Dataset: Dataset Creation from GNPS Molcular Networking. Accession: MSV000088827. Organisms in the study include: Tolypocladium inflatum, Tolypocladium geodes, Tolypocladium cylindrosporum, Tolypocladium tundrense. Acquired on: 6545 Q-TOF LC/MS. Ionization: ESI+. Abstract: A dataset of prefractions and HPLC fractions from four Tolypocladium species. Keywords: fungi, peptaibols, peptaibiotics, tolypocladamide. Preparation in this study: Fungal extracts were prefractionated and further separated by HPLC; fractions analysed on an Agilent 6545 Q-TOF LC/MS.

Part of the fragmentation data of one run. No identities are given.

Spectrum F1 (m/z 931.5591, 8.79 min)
[
#1 75.0417 / 7
#2 84.0805 / 100
#3 85.0863 / 11
#4 91.0532 / 6
#5 126.0898 / 9
#6 140.0683 / 16
#7 154.0850 / 89
#8 155.0819 / 8
#9 156.0938 / 7
#10 197.1259 / 13
#11 198.1333 / 9
#12 239.1375 / 21
#13 240.1291 / 9
#14 282.1767 / 6
#15 283.1780 / 10
#16 336.1872 / 7
#17 350.2075 / 31
#18 351.2018 / 9
]

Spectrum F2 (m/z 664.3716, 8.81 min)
[
#1 69.0705 / 69
#2 70.0661 / 36
#3 101.0671 / 32
#4 116.0660 / 31
#5 132.0438 / 33
#6 150.0615 / 69
#7 211.1399 / 32
#8 245.1314 / 50
#9 424.2500 / 35
#10 436.2211 / 32
#11 450.2699 / 100
#12 451.2737 / 42
#13 453.2295 / 30
#14 509.3048 / 39
#15 517.2736 / 47
#16 535.3243 / 49
#17 586.2904 / 50
#18 662.3578 / 31
]

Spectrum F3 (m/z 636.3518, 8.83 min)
[
#1 196.1110 / 8
#2 214.1210 / 3
#3 228.1408 / 2
#4 232.1328 / 100
#5 233.1347 / 12
#6 428.2210 / 4
#7 500.2748 / 4
#8 501.2941 / 3
#9 518.2896 / 3
#10 528.2711 / 3
#11 546.2852 / 2
#12 618.3418 / 7
#13 636.3525 / 31
]

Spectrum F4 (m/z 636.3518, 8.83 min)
[
#1 69.0695 / 3
#2 93.0676 / 4
#3 142.0641 / 10
#4 143.0724 / 14
#5 144.0788 / 6
#6 170.0933 / 4
#7 181.0872 / 3
#8 185.0947 / 3
#9 196.1105 / 8
#10 198.1263 / 3
#11 209.1158 / 3
#12 225.1250 / 3
#13 232.1324 / 100
#14 233.1344 / 15
#15 234.1381 / 3
#16 284.1628 / 3
#17 285.1603 / 3
#18 316.1656 / 3
]

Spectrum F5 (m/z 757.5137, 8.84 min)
[
#1 95.0857 / 2
#2 137.1306 / 2
#3 151.1443 / 3
#4 154.0855 / 6
#5 178.1286 / 3
#6 279.2348 / 2
#7 339.1954 / 5
#8 435.2524 / 3
#9 461.2847 / 6
#10 479.2886 / 50
#11 479.7815 / 2
#12 480.2903 / 9
#13 481.2899 / 3
#14 520.3073 / 2
#15 529.3169 / 2
#16 595.4142 / 2
#17 639.8666 / 3
#18 757.5114 / 100
]

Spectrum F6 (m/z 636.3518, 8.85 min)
[
#1 103.0722 / 2
#2 196.1116 / 8
#3 197.1131 / 3
#4 215.1212 / 3
#5 232.1322 / 100
#6 233.1355 / 13
#7 246.1455 / 5
#8 361.2459 / 2
#9 401.2299 / 2
#10 428.2228 / 4
#11 518.2850 / 8
#12 528.2708 / 10
#13 529.2788 / 3
#14 547.2880 / 2
#15 548.2895 / 3
#16 618.3391 / 9
#17 619.3421 / 3
#18 636.3528 / 25
]

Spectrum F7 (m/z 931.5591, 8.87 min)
[
#1 154.0850 / 21
#2 282.1811 / 15
#3 350.2081 / 10
#4 351.2101 / 8
#5 520.3101 / 12
#6 521.3134 / 17
#7 633.3936 / 7
#8 634.3925 / 15
#9 693.4167 / 10
#10 694.4375 / 9
#11 704.4242 / 10
#12 761.4716 / 11
#13 762.4564 / 7
#14 846.5061 / 20
#15 847.5073 / 24
#16 848.5162 / 15
#17 856.1694 / 4
#18 931.5601 / 100
]

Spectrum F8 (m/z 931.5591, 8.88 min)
[
#1 72.0787 / 9
#2 84.0803 / 100
#3 126.0907 / 24
#4 140.0680 / 8
#5 154.0855 / 52
#6 155.0901 / 8
#7 180.1005 / 6
#8 183.1100 / 6
#9 197.1292 / 9
#10 198.1265 / 6
#11 239.1400 / 30
#12 282.1800 / 12
#13 299.1704 / 14
#14 339.2541 / 7
#15 350.2058 / 35
#16 351.2122 / 8
#17 353.2173 / 7
#18 511.2787 / 5
]

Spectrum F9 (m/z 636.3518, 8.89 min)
[
#1 97.0992 / 3
#2 132.0791 / 6
#3 155.1045 / 6
#4 156.0804 / 5
#5 189.1276 / 5
#6 196.1116 / 13
#7 215.1223 / 4
#8 221.1360 / 5
#9 232.1331 / 100
#10 233.1351 / 13
#11 256.1689 / 4
#12 268.1656 / 4
#13 284.1633 / 5
#14 454.2656 / 4
#15 500.2766 / 8
#16 518.2866 / 4
#17 528.2742 / 8
#18 636.3512 / 18
]

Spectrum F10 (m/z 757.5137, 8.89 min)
[
#1 109.1020 / 9
#2 209.1488 / 3
#3 279.2296 / 5
#4 350.2018 / 5
#5 453.3255 / 4
#6 461.2765 / 6
#7 461.7358 / 5
#8 479.2894 / 76
#9 480.2951 / 3
#10 481.2986 / 8
#11 523.3158 / 6
#12 584.4047 / 5
#13 634.3914 / 5
#14 693.3907 / 4
#15 712.2340 / 4
#16 713.3132 / 4
#17 715.2957 / 4
#18 757.5109 / 100
]

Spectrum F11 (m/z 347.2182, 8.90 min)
[
#1 84.0802 / 28
#2 154.0851 / 28
#3 176.0395 / 26
#4 330.8690 / 24
#5 347.2180 / 100
]

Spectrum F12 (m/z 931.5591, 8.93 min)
[
#1 133.0862 / 17
#2 154.0840 / 28
#3 239.1401 / 10
#4 350.2033 / 44
#5 351.1933 / 8
#6 435.2573 / 11
#7 501.0068 / 9
#8 520.3055 / 30
#9 521.3115 / 24
#10 633.3959 / 20
#11 693.4306 / 6
#12 704.4421 / 8
#13 762.4606 / 15
#14 846.5041 / 80
#15 847.5131 / 37
#16 848.4997 / 16
#17 922.9927 / 23
#18 931.5590 / 100
]

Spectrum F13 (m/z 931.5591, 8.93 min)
[
#1 64.9769 / 13
#2 84.0801 / 22
#3 154.0847 / 39
#4 239.1350 / 31
#5 282.1808 / 30
#6 283.1811 / 16
#7 350.2046 / 100
#8 351.2083 / 26
#9 396.2710 / 7
#10 435.2637 / 9
#11 520.3068 / 23
#12 521.3178 / 20
#13 524.3240 / 7
#14 608.3932 / 8
#15 634.3923 / 8
#16 740.9576 / 9
#17 761.4528 / 8
#18 931.5493 / 7
]

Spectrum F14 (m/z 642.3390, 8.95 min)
[
#1 86.0957 / 5
#2 136.0459 / 1
#3 190.1638 / 1
#4 212.1614 / 3
#5 221.1132 / 2
#6 285.1068 / 2
#7 299.2071 / 1
#8 337.1942 / 2
#9 378.7022 / 1
#10 443.2295 / 1
#11 447.2273 / 1
#12 529.3169 / 1
#13 529.7892 / 1
#14 536.8037 / 1
#15 579.1594 / 1
#16 624.3169 / 2
#17 627.0065 / 1
#18 642.3386 / 100
]

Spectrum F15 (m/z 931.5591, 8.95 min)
[
#1 84.0797 / 11
#2 126.0859 / 2
#3 155.0824 / 28
#4 336.1944 / 18
#5 350.2017 / 9
#6 495.3234 / 15
#7 520.3112 / 3
#8 633.4024 / 4
#9 634.3915 / 9
#10 647.4105 / 5
#11 679.8598 / 6
#12 748.4348 / 2
#13 762.4526 / 12
#14 846.5067 / 6
#15 847.2142 / 3
#16 847.5170 / 11
#17 893.9370 / 4
#18 931.5605 / 100
]

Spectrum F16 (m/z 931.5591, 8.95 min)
[
#1 112.0747 / 13
#2 155.0880 / 20
#3 169.1242 / 41
#4 197.1249 / 25
#5 282.1784 / 36
#6 350.2067 / 100
#7 351.2098 / 26
#8 435.2533 / 17
#9 507.3479 / 16
#10 520.3123 / 58
#11 521.3187 / 13
#12 556.3174 / 13
#13 608.3703 / 37
#14 694.4217 / 16
#15 746.3715 / 18
#16 762.4556 / 22
#17 875.4758 / 15
#18 880.6260 / 22
]

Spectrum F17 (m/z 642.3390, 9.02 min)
[
#1 133.0870 / 9
#2 229.1392 / 6
#3 235.1109 / 2
#4 245.1318 / 10
#5 315.2010 / 3
#6 355.2014 / 8
#7 369.1863 / 3
#8 467.2604 / 11
#9 493.2351 / 6
#10 494.8014 / 12
#11 499.2822 / 3
#12 501.2919 / 5
#13 508.1386 / 1
#14 514.2935 / 1
#15 575.0854 / 2
#16 585.4297 / 4
#17 598.4178 / 7
#18 642.3365 / 100
]

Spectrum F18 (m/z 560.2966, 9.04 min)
[
#1 131.1056 / 4
#2 158.0609 / 9
#3 195.0986 / 7
#4 489.4337 / 1
#5 492.2365 / 1
#6 522.9720 / 2
#7 560.2974 / 100
]

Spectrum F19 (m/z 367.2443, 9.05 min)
[
#1 105.0440 / 6
#2 142.9654 / 14
#3 201.1267 / 27
#4 225.8425 / 4
#5 258.8271 / 7
#6 263.0933 / 17
#7 320.2540 / 17
#8 367.2470 / 100
]

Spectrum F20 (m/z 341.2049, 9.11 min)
[
#1 62.9806 / 6
#2 97.1002 / 34
#3 106.0849 / 23
#4 138.9444 / 12
#5 216.9385 / 29
#6 273.1127 / 15
#7 299.2042 / 18
#8 301.0327 / 15
#9 321.2515 / 2
#10 341.2057 / 100
]

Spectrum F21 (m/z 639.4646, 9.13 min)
[
#1 58.0643 / 100
#2 126.0903 / 56
#3 131.0822 / 14
#4 156.0986 / 51
#5 196.1011 / 32
#6 260.0461 / 32
#7 265.1029 / 29
#8 333.8274 / 4
#9 430.2321 / 18
]

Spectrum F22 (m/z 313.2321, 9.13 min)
[
#1 143.1149 / 64
#2 189.0513 / 33
#3 252.2773 / 25
#4 256.1783 / 6
#5 297.2017 / 28
#6 313.2345 / 100
]

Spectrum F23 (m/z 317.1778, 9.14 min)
[
#1 117.8967 / 15
#2 144.9294 / 8
#3 167.0365 / 18
#4 179.9885 / 2
#5 188.9173 / 9
#6 243.1124 / 12
#7 300.2220 / 16
#8 317.1772 / 100
]

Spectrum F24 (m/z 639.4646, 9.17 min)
[
#1 81.0733 / 2
#2 115.0350 / 5
#3 174.9197 / 2
#4 212.1040 / 7
#5 221.1377 / 5
#6 237.1133 / 3
#7 257.1358 / 2
#8 332.0837 / 3
#9 378.7065 / 5
#10 533.8196 / 2
#11 553.3191 / 9
#12 555.0953 / 1
#13 569.2670 / 10
#14 580.2229 / 8
#15 586.2986 / 11
#16 626.0328 / 1
#17 639.4655 / 100
]

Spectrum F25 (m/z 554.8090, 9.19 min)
[
#1 86.0958 / 26
#2 133.0830 / 21
#3 178.1563 / 22
#4 217.1335 / 100
#5 313.2231 / 52
#6 369.2874 / 51
#7 389.1813 / 40
#8 439.7212 / 43
#9 497.3008 / 6
#10 539.2781 / 12
#11 554.8022 / 40
]

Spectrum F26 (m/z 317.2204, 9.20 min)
[
#1 70.0663 / 48
#2 71.0680 / 33
#3 83.0589 / 35
#4 97.9669 / 100
#5 161.1042 / 52
#6 201.1355 / 29
#7 206.1111 / 22
#8 248.1361 / 55
#9 257.0962 / 26
#10 271.2155 / 7
#11 299.2119 / 70
]

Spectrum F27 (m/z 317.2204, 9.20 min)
[
#1 53.9766 / 50
#2 56.9644 / 32
#3 124.9921 / 14
#4 132.0797 / 25
#5 134.0968 / 32
#6 159.0901 / 100
#7 173.1090 / 13
#8 185.1044 / 28
#9 187.1192 / 23
#10 196.1061 / 32
#11 221.1173 / 27
#12 236.1465 / 4
]

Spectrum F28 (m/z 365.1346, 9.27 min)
[
#1 59.0483 / 21
#2 90.9771 / 20
#3 123.1189 / 13
#4 137.1302 / 12
#5 208.1003 / 12
#6 297.8673 / 6
#7 325.1105 / 8
#8 365.1343 / 100
]

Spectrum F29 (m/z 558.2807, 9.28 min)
[
#1 117.0885 / 19
#2 152.1070 / 17
#3 362.1898 / 44
#4 367.2310 / 17
#5 376.1306 / 28
#6 398.2073 / 8
#7 471.0998 / 35
#8 475.2661 / 15
#9 496.2678 / 27
#10 505.4234 / 10
#11 524.3398 / 14
#12 558.2814 / 100
]

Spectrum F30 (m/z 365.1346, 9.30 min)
[
#1 59.0483 / 91
#2 105.0315 / 9
#3 126.0512 / 100
#4 126.1254 / 41
#5 126.1560 / 2
#6 213.0403 / 16
#7 246.8174 / 68
]
